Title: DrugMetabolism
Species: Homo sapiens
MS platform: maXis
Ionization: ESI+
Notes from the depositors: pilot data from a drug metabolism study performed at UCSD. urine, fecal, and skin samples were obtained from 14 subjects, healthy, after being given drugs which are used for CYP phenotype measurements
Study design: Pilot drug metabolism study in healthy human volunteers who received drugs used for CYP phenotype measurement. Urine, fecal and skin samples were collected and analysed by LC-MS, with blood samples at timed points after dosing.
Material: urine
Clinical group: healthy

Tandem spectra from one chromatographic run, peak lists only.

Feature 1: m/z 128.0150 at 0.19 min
# MZ  Height
84.9547  13
85.0227  5
86.9487  8
86.9722  6
86.9869  17
100.0156  6
101.0154  13
104.9997  18
107.0166  10
110.0029  100
111.0042  10
111.9989  7
112.9541  8
119.0306  6
120.9755  13
123.0061  17
128.0143  90

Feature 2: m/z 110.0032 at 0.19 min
# MZ  Height
82.0069  55
86.9868  64
87.9866  9
96.9812  11
97.0029  10
97.9799  5
100.0184  100
104.9989  71
106.0027  8
107.0225  8
110.0034  85

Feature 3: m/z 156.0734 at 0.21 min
# MZ  Height
74.9255  2
93.0408  2
110.0039  2
110.0654  67
111.0470  2
111.0710  4
112.0611  2
128.0159  12
133.0292  3
138.0554  1
146.0249  6
147.0316  2
148.0272  2
151.0499  2
156.0744  100

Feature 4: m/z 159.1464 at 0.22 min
# MZ  Height
81.0503  2
83.0437  26
90.9717  16
100.0718  24
114.0638  11
116.0407  6
159.1469  100

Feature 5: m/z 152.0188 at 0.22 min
# MZ  Height
76.0686  100
90.9666  11
110.0019  5
112.0012  5
119.0178  5
123.0511  5
125.0643  3
128.0159  14
128.9846  3
129.0164  6
152.0175  65

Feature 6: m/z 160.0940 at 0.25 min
# MZ  Height
98.0560  1
98.9847  1
101.0544  2
103.0339  1
114.0866  1
143.0377  1
144.0613  1
160.0941  100

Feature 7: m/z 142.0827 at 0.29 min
# MZ  Height
81.0146  1
81.0370  1
83.0183  1
95.0540  1
96.0746  6
97.0690  1
123.0507  2
124.0555  2
142.0826  100

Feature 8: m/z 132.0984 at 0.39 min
# MZ  Height
86.0566  4
86.0910  83
87.0937  11
88.0904  3
104.0070  3
132.0977  100

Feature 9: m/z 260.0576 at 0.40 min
# MZ  Height
114.0619  3
117.0635  1
136.0736  1
137.0577  2
145.0583  8
150.0637  1
151.0698  13
152.0781  1
163.0720  19
164.0752  3
169.0588  2
173.0245  1
179.0446  1
179.0912  3
180.0993  49
181.1061  6
215.9434  1
216.0280  3
227.9773  1
234.9887  1
243.0292  4
260.0572  100

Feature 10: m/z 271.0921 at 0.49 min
# MZ  Height
97.0243  2
103.0325  2
121.0322  2
122.0191  11
124.0696  2
133.0470  9
139.0465  100
140.0283  7
140.0507  6
141.0353  2
141.0697  2
145.0535  3
154.9380  2
161.1449  2
164.0583  2
173.0181  2
190.0514  2
209.1068  2
211.0069  2
266.9529  2
269.1968  2
271.0923  47

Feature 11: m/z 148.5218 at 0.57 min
# MZ  Height
87.0374  30
105.0311  100

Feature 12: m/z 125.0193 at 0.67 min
# MZ  Height
79.0114  10
84.9549  5
97.0232  12
98.0245  3
116.9662  2
125.0187  100

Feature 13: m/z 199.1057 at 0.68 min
# MZ  Height
100.0697  5
122.0682  4
125.0174  12
133.0656  5
135.1146  4
136.9281  4
138.0538  4
140.0359  3
151.0871  3
153.0079  6
154.0453  7
155.0773  6
157.9986  4
163.0856  19
174.9734  8
176.9693  5
181.0945  11
182.0378  10
182.0970  4
183.0691  5
194.9690  5
199.1043  100

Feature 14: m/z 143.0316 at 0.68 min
# MZ  Height
97.0224  5
113.9563  9
125.0206  100
130.9610  5
143.0283  18

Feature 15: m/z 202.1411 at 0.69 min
# MZ  Height
86.0923  7
90.9386  8
113.9586  6
125.0207  7
126.0241  5
129.1244  12
136.9276  11
138.0608  8
141.9533  5
156.1349  100
160.0736  7
174.0937  12
183.9718  6
186.0868  20
202.1445  30

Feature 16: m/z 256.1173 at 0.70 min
# MZ  Height
85.0205  13
142.9338  3
184.0342  3
186.9888  6
192.8862  4
195.1002  3
197.0422  8
199.1053  4
200.9561  6
210.1132  4
213.1311  3
220.8741  3
231.9816  6
238.0631  5
238.9327  3
239.1426  5
256.1155  100

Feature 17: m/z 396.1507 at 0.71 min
# MZ  Height
90.0333  4
139.0342  6
184.0666  6
184.0967  7
202.0397  4
202.1035  11
202.9722  4
213.0367  10
220.1172  100
221.0736  6
221.1246  5
221.1478  7
231.0492  22
233.0542  5
269.8936  4
274.9696  6
298.1096  4
317.0262  4
337.1016  10
355.0345  4
360.1353  8
378.1508  6

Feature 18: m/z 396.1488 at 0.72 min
# MZ  Height
90.0507  10
142.9432  2
159.0278  3
184.0950  2
202.0742  3
202.1055  19
220.1155  100
220.1492  3
221.1205  12
231.0208  3
270.9906  2
272.9906  3
274.8592  3
286.1216  2
296.8750  3
315.9866  3
342.1102  3
353.1793  3
357.8879  2
378.1437  18
379.1263  4
396.1474  7

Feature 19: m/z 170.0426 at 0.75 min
# MZ  Height
94.0224  22
95.0073  100
96.0110  3
118.0055  5
124.0354  97
124.0913  4
125.0386  9
126.0875  4
152.0304  38
170.0421  61

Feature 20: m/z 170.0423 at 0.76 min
# MZ  Height
94.0226  8
95.0068  67
95.0275  3
96.0102  4
124.0348  100
125.0384  4
128.0683  1
130.9785  1
142.0493  4
142.0877  1
152.0314  35
156.0146  1
170.0424  91

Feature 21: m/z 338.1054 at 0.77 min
# MZ  Height
94.0202  13
95.0054  6
124.0332  9
127.0413  4
145.0629  5
152.0317  4
168.0628  4
169.0584  13
170.0410  100
180.0599  4
193.9373  4
217.1392  5
228.0247  4
233.9170  4
239.9656  4
244.0083  4
314.9666  6
336.1069  5
338.1058  43

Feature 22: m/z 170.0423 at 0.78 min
# MZ  Height
94.0231  4
95.0068  57
96.0116  3
124.0348  100
124.0667  1
125.0373  2
136.9284  1
139.0388  1
142.0533  1
148.0337  1
152.0314  41
153.0370  2
170.0424  84

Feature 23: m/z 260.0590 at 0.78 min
# MZ  Height
95.0064  5
150.0517  7
154.9297  5
163.0722  11
164.0743  6
168.0639  6
173.0881  5
174.0101  8
179.0692  5
179.0900  7
180.0964  34
181.0731  29
182.0791  11
182.1132  8
198.0734  7
199.0520  8
199.9959  6
212.9814  8
226.9906  5
260.0560  100

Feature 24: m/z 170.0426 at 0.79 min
# MZ  Height
94.0247  7
95.0069  65
96.0102  3
123.0389  1
123.0556  1
124.0344  100
125.0382  6
146.9756  1
150.0024  1
152.0311  37
153.0350  4
153.1071  2
165.0008  1
170.0409  67

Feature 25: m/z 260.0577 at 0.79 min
# MZ  Height
87.0944  10
97.0238  11
98.9789  8
135.0605  8
149.9574  7
156.1056  7
180.0980  10
181.0674  26
181.1076  9
191.0681  7
195.0657  6
196.0266  6
213.9686  5
232.0153  7
242.9910  6
260.0574  100

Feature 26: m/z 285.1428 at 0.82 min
# MZ  Height
100.0682  6
112.0470  6
154.0584  100
155.0603  17
164.9748  6
180.1015  12
181.1068  9
188.1063  4
189.0117  8
239.1481  5
240.1307  7
251.1121  5
262.9211  4
274.9165  5
275.0098  6

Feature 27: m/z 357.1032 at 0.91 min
# MZ  Height
142.0820  6
142.9378  6
163.0646  8
181.0709  100
182.0723  11
223.0889  10
224.0769  13
229.0022  6
233.9137  6
247.0777  10
257.0109  7
259.0683  6
275.0009  6
276.0735  8
302.9537  5
308.8811  7
321.0766  10
322.0873  5
335.0110  5
339.0967  18
355.2756  6
357.1068  31

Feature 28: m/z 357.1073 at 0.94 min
# MZ  Height
145.0437  7
163.0731  8
163.0958  12
181.0695  100
181.1114  8
182.0772  9
223.0809  13
232.9824  6
247.0839  6
257.1022  8
274.8796  11
293.0136  6
315.8665  6
321.0876  16
332.9796  6
357.1029  11

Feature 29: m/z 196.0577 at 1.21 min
# MZ  Height
98.9782  6
112.0286  4
113.9784  3
121.0246  100
122.0283  11
137.0545  4
150.0569  3
165.9549  4
172.9593  4
177.0602  4
178.0933  4
179.0437  3
186.0323  6
196.0596  16

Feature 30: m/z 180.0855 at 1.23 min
# MZ  Height
75.0297  9
111.0317  7
121.0228  6
137.0777  11
140.9446  7
152.1202  7
156.0280  10
157.9659  10
170.9660  7
180.0852  100

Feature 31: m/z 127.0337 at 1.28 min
# MZ  Height
81.0272  5
84.9545  35
109.0225  6
127.0356  100

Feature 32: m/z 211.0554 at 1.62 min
# MZ  Height
83.0142  7
95.0802  9
105.0563  11
132.0390  5
133.0483  5
133.0857  15
149.0552  13
163.0739  7
164.9819  7
165.0680  7
168.9230  9
187.9368  4
188.9253  7
211.0566  100

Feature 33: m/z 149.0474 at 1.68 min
# MZ  Height
105.0219  100
116.9790  78
130.0032  53
131.9976  56

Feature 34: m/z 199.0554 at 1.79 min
# MZ  Height
116.9739  6
141.0416  6
153.0472  6
156.9691  8
174.9668  5
176.0107  12
176.9673  11
193.0552  6
197.0742  6
199.0557  100

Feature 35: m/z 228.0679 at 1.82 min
# MZ  Height
105.0312  5
116.0659  7
138.0519  7
140.0804  7
141.9631  7
150.0575  13
155.0621  18
163.9438  5
180.0661  11
181.9353  7
181.9524  6
186.9447  5
198.0709  5
204.0209  8
204.9755  7
228.0674  100

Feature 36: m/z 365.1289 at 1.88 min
# MZ  Height
240.9848  61
295.8662  69
305.0107  100
310.7899  50
336.1286  47

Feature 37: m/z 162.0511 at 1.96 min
# MZ  Height
105.0292  16
105.9546  7
106.9826  9
116.9735  6
135.0021  6
138.0747  6
144.0441  4
145.0771  5
162.0506  100

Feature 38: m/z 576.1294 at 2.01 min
# MZ  Height
105.0261  3
174.0175  3
180.0688  2
192.0316  10
210.0415  2
218.0079  6
236.0200  13
237.0244  3
254.0316  19
272.0390  4
309.0915  2
327.0995  5
345.1126  4
358.0590  3
371.0932  7
383.0840  3
397.0708  37
398.0704  11
398.1146  2
415.0797  100
416.0833  25
417.0857  4

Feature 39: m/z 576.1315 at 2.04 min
# MZ  Height
180.0670  7
186.0827  9
210.0397  13
236.0210  26
237.0205  9
254.0313  21
273.0419  10
327.0979  17
328.1139  7
339.0013  7
353.0779  8
358.0616  8
394.0571  7
395.0651  6
395.2880  6
397.0793  26
398.0704  6
399.3391  6
415.0824  100
416.0802  15
417.0421  8
483.8910  6

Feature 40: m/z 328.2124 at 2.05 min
# MZ  Height
110.0571  17
141.0630  8
149.0950  15
150.0510  6
152.0403  9
152.0685  100
153.0662  9
166.0808  6
195.0643  9
197.0358  6
197.1259  13
229.0163  6
234.0184  6
251.1291  15
252.0174  6
254.0462  8
262.0270  10
295.1601  12
310.0321  8
312.1366  8
326.0409  6
328.2143  60

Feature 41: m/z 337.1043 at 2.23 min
# MZ  Height
76.0162  1
85.0224  1
99.9948  2
113.0149  1
131.0276  1
159.0203  3
162.0519  25
163.0603  3
164.0604  1
182.9967  1
188.0950  1
227.0954  1
232.0581  1
247.1671  1
249.0260  1
250.0760  1
277.0875  1
315.8692  2
332.2487  1
335.1792  1
335.3572  1
337.1043  100

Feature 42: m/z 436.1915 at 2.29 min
# MZ  Height
131.0807  24
159.0270  25
201.1171  35
216.0835  43
218.8500  35
252.9769  25
260.0797  36
260.1610  100
262.1668  29
269.1036  30
275.0983  33
290.1078  34
297.1357  28
303.9857  25
334.9204  33
357.1772  34
376.2153  41
393.0707  34
397.0589  34
399.0662  30
434.0541  34
434.2355  58

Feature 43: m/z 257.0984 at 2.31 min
# MZ  Height
147.0363  6
161.0334  6
170.0653  6
179.1033  6
181.0784  5
199.0928  6
204.9953  7
221.0750  6
223.0507  10
228.0520  11
229.8495  6
231.0864  6
232.9795  5
235.0822  5
240.1105  8
241.0466  7
257.0979  100

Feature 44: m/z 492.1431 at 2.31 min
# MZ  Height
122.0899  7
150.0848  10
182.0613  17
218.9309  4
239.1221  5
249.0509  5
253.1223  6
257.1206  5
283.1335  7
308.8626  5
310.1288  6
316.1082  29
317.1998  6
319.7719  7
338.1134  6
358.9877  6
363.0743  7
390.8809  6
450.0700  4
450.9004  4
455.0810  6
492.1454  100

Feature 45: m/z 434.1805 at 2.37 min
# MZ  Height
119.0809  1
176.0499  2
189.1069  2
199.1097  25
200.1161  3
213.0788  1
216.0833  1
223.0835  1
240.1377  2
240.1764  2
254.8551  1
258.1459  13
258.1801  1
259.1508  4
319.1370  1
332.0602  2
376.1525  1
399.1622  2
411.0672  2
415.1790  1
416.1513  2
434.1803  100

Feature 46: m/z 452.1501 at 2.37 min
# MZ  Height
121.0849  2
149.0809  8
152.0866  22
153.0881  5
165.0968  9
180.0531  2
241.0852  2
257.1477  4
269.1453  4
271.1617  3
281.1415  3
284.1336  3
285.1422  40
286.1442  8
299.1596  6
300.1638  100
301.1689  14
302.1425  6
331.1294  22
332.1334  7
333.1330  3
452.1493  81

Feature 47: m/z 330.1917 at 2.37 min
# MZ  Height
120.0758  5
122.0235  9
123.0758  26
149.0573  91
149.1031  5
150.0786  5
154.0800  9
158.0575  7
177.0513  6
198.0543  15
209.1260  8
228.1277  9
235.0176  5
238.0828  5
243.0879  6
258.7766  6
273.0890  7
283.1306  22
300.0679  6
308.0390  6
328.1803  16
330.1915  100

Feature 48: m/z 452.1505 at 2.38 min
# MZ  Height
121.0962  1
136.0685  2
149.0807  6
151.0834  2
152.0865  10
153.0795  2
165.0946  3
255.1335  2
257.1422  3
261.1162  2
270.1506  1
271.1617  2
278.1401  2
285.1421  30
286.1459  4
299.1581  5
300.1665  63
301.1689  16
302.1456  2
331.1307  21
408.8293  1
452.1509  100

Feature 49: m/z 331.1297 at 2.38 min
# MZ  Height
84.9562  3
85.0328  4
120.0093  5
149.0561  100
151.1088  5
166.0306  4
179.0437  4
181.0211  5
198.0532  4
209.1208  5
255.0844  4
266.0248  4
269.1357  4
274.1570  5
283.1241  9
284.0493  4
300.1674  5
313.9732  4
314.0955  22
315.1219  4
329.1954  4
331.1260  60

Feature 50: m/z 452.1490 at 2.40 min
# MZ  Height
151.0983  8
152.0830  8
165.0933  10
182.0642  7
199.9903  11
267.1355  6
269.1423  5
285.1430  25
286.1447  9
290.9884  6
300.1674  59
301.1731  21
311.1624  6
328.0350  8
331.1248  11
332.1337  7
348.9741  5
350.1456  5
375.0706  7
384.9718  6
450.1998  7
452.1496  100

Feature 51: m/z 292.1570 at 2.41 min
# MZ  Height
85.0230  3
103.0509  3
130.0492  3
131.0496  11
136.9962  4
159.0607  2
194.9193  2
221.9773  2
233.0812  16
247.0960  4
252.8933  2
272.0920  3
273.1081  2
275.2358  5
285.1553  4
286.0638  4
292.1557  100

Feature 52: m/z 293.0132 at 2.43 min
# MZ  Height
75.0188  8
83.0159  7
103.0494  13
115.1091  8
119.0886  9
130.0823  9
131.0454  12
148.1106  5
157.0478  7
163.0577  5
164.0735  8
214.0859  6
233.0807  19
234.0773  8
234.1115  5
251.0326  5
253.0424  6
267.9938  6
270.0314  5
273.0827  9
291.1136  8
293.0168  100

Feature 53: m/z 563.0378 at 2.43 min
# MZ  Height
183.0419  3
196.0651  3
271.0393  7
278.0919  3
292.1322  3
293.0145  100
294.0085  14
295.0113  17
295.0799  3
311.0215  7
332.1248  3
334.0566  4
373.2071  4
387.1174  4
389.1365  3
440.0461  3
445.1548  3
460.8854  3
461.9038  3
466.8812  4
483.0047  3
527.0557  3

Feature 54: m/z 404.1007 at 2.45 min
# MZ  Height
90.0849  3
99.0728  3
158.9952  2
163.0754  3
173.1346  2
180.0609  4
194.0642  2
209.1542  4
227.1612  4
228.0685  100
229.0712  11
229.0998  4
230.0623  3
263.0785  2
285.1280  3
301.0905  2
310.1155  2
343.1386  2
348.0741  3
355.0045  2
364.2419  2
404.0983  12

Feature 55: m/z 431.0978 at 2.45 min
# MZ  Height
165.0181  2
175.1015  3
197.1241  3
199.1079  3
226.1176  2
232.9999  3
239.0924  3
245.0995  2
246.1146  3
254.9008  3
255.0633  100
256.0654  22
257.0782  4
290.9640  2
354.0876  3
403.1492  2
406.9987  3
410.1368  3
415.2545  3
429.1460  2
429.2555  2
431.0981  10

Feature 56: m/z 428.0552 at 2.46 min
# MZ  Height
162.9812  7
171.1034  7
173.1309  8
185.1182  8
199.0339  6
221.1358  6
225.1086  33
227.0654  6
227.0934  7
234.1253  6
249.1400  6
255.0614  100
255.1194  9
256.0609  13
326.0417  6
331.0581  8
341.1142  7
343.1345  6
385.8487  8
425.3175  6
426.2106  6
428.0555  8

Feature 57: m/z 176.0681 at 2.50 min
# MZ  Height
113.0766  5
114.9636  6
122.9922  4
130.0619  100
131.0647  16
150.0124  7
166.0444  7
167.0470  9
176.0685  69

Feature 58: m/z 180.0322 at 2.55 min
# MZ  Height
124.9553  10
137.0512  5
138.0531  5
139.9644  8
150.0512  26
150.1313  5
152.2009  7
163.0584  23
165.0094  37
167.0065  5
168.0394  7
168.0637  14
180.0306  100

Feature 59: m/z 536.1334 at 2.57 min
# MZ  Height
149.0674  10
173.1281  7
180.0594  7
212.0356  15
253.1611  7
324.2038  7
327.1212  7
328.1299  8
360.1007  100
361.1062  26
362.1057  25
413.0763  8
421.1553  7
429.9518  8
436.0857  13
500.7263  9
514.5496  7
517.2791  9
518.2112  7
534.2632  11
534.3275  22
536.1324  48

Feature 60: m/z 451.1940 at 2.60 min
# MZ  Height
188.1452  6
199.0229  10
231.0231  8
239.1611  7
250.0350  8
273.0658  6
275.1613  60
276.1289  7
277.0174  7
277.0536  7
279.0297  7
279.1517  7
293.1923  7
299.0116  10
345.9223  9
368.9966  12
373.2358  7
376.8913  8
394.0390  7
413.1722  6
449.1830  8
451.1978  100

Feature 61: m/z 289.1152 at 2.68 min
# MZ  Height
84.0470  7
107.0461  6
121.1029  6
123.1171  8
136.0671  6
140.9149  7
147.1111  6
149.0889  8
174.2171  8
186.1083  7
201.1005  8
202.1001  6
215.1164  7
235.0903  4
236.1282  5
247.1003  5
255.0135  4
264.9670  4
265.0793  4
270.1298  7
287.1574  14
289.1113  100

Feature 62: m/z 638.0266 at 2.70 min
# MZ  Height
145.0605  14
187.0682  6
214.0795  13
232.0918  26
300.1532  8
303.1632  9
313.1469  10
331.1608  18
333.1442  8
444.2745  5
464.1322  5
486.3161  7
515.2712  5
543.3276  14
575.1808  26
576.1898  13
590.6568  6
613.8770  11
632.0303  9
632.3572  6
632.6925  8
638.0266  100

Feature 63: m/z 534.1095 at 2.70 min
# MZ  Height
217.0979  8
246.9768  7
264.0185  7
287.2023  9
300.1527  7
311.0654  7
337.1029  30
338.1176  8
340.0616  54
341.0704  18
342.0636  14
355.2142  10
358.0876  24
360.0839  8
364.0626  12
375.1312  8
388.9549  8
391.0187  15
413.1235  10
461.2495  13
480.8467  8
534.1103  100
